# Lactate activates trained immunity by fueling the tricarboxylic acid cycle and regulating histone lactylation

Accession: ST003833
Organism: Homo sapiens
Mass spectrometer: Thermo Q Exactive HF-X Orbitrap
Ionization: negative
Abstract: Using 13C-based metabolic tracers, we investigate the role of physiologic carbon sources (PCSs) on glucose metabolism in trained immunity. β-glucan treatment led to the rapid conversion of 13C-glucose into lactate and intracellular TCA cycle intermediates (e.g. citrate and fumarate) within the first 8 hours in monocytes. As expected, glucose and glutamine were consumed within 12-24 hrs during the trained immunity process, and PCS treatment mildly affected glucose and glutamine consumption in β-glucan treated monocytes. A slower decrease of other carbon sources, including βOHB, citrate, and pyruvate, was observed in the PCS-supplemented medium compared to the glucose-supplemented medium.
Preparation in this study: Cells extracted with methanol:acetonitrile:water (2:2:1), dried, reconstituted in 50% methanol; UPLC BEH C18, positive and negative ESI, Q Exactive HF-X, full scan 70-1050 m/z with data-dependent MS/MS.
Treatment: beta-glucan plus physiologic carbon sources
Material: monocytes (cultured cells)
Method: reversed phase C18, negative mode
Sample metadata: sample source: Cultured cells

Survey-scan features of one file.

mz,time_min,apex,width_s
127.040,6.94,8.3e3,60
135.032,6.95,1.6e4,9
588.260,6.95,1.2e4,14
253.145,6.95,8.0e3,7
279.161,6.95,7.7e3,6
362.942,6.95,7.3e3,53
353.234,6.96,1.7e4,3
321.077,6.96,1.5e4,7
365.198,6.96,1.1e4,13
102.957,6.96,8.2e4,5
173.018,6.96,1.2e4,3
376.235,6.96,1.1e4,3
512.269,6.97,5.7e4,3
454.209,6.98,1.4e4,10
333.171,6.98,8.1e3,9
174.957,6.99,1.4e5,3
218.950,6.99,5.2e4,105
329.162,6.99,1.1e4,5
222.078,6.99,7.4e3,6
325.203,6.99,2.8e4,7
254.927,6.99,1.3e4,134
146.966,7.01,1.2e5,10
102.957,7.01,9.6e4,3
286.938,7.01,2.8e4,77
140.986,7.01,9.2e3,6
129.976,7.01,6.7e4,16
354.926,7.01,1.6e4,62
300.128,7.01,1.2e4,3
96.960,7.02,4.5e4,32
310.932,7.02,1.2e4,121
151.062,7.02,9.3e3,9
167.057,7.03,1.7e4,104
345.158,7.04,5.4e4,5
421.188,7.04,1.6e4,4
165.093,7.04,1.5e4,4
255.073,7.04,8.7e3,26
174.957,7.06,1.5e5,87
239.068,7.06,4.1e4,3
255.122,7.06,3.2e4,3
312.089,7.06,1.8e4,3
329.080,7.06,1.6e4,3
197.119,7.06,1.4e4,5
208.961,7.06,8.4e3,13
383.245,7.07,8.7e4,4
582.274,7.07,5.8e4,4
711.890,7.07,1.9e4,5
599.264,7.07,1.9e4,3
166.051,7.07,1.6e4,4
141.869,7.07,1.1e4,10
413.219,7.07,1.1e4,7
572.245,7.07,1.1e4,3
247.101,7.07,1.1e4,3
128.573,7.07,1.5e4,4
145.051,7.08,2.8e4,8
650.262,7.08,1.6e4,4
287.017,7.08,9.4e3,27
393.229,7.09,5.2e4,6
397.222,7.09,3.4e4,5
365.211,7.09,2.8e4,4
392.230,7.09,2.1e4,5
223.134,7.09,1.7e4,5
179.072,7.09,1.6e4,4
465.209,7.09,1.5e4,5
82.310,7.09,7.9e3,4
333.023,7.10,3.7e4,35
231.161,7.10,1.2e4,4
140.987,7.10,9.2e3,9
215.166,7.12,1.1e4,6
333.208,7.12,1.0e4,5
512.269,7.13,1.4e5,4
327.218,7.13,5.9e4,10
332.154,7.13,7.6e3,4
146.966,7.14,1.3e5,9
298.112,7.14,3.8e4,4
211.134,7.14,3.5e4,4
105.020,7.14,2.0e4,118
345.172,7.14,1.5e4,3
437.219,7.16,1.2e4,15
209.086,7.16,8.4e3,3
336.207,7.16,8.1e3,4
346.236,7.16,7.4e3,3
429.187,7.16,7.4e3,23
119.947,7.16,4.8e4,119
121.944,7.16,1.5e4,20
294.954,7.16,1.1e4,78
498.290,7.16,9.6e3,4
373.203,7.17,2.9e4,9
94.925,7.17,1.3e4,19
353.234,7.18,3.1e4,7
331.241,7.18,1.3e4,6
465.209,7.19,1.6e4,5
199.135,7.19,1.2e4,5
225.150,7.19,1.2e4,6
213.114,7.19,1.0e4,6
276.909,7.19,9.3e3,80
213.056,7.19,7.4e3,4
122.025,7.20,7.9e4,15
397.222,7.20,3.9e4,6
145.051,7.20,2.7e4,11
365.211,7.20,2.4e4,5
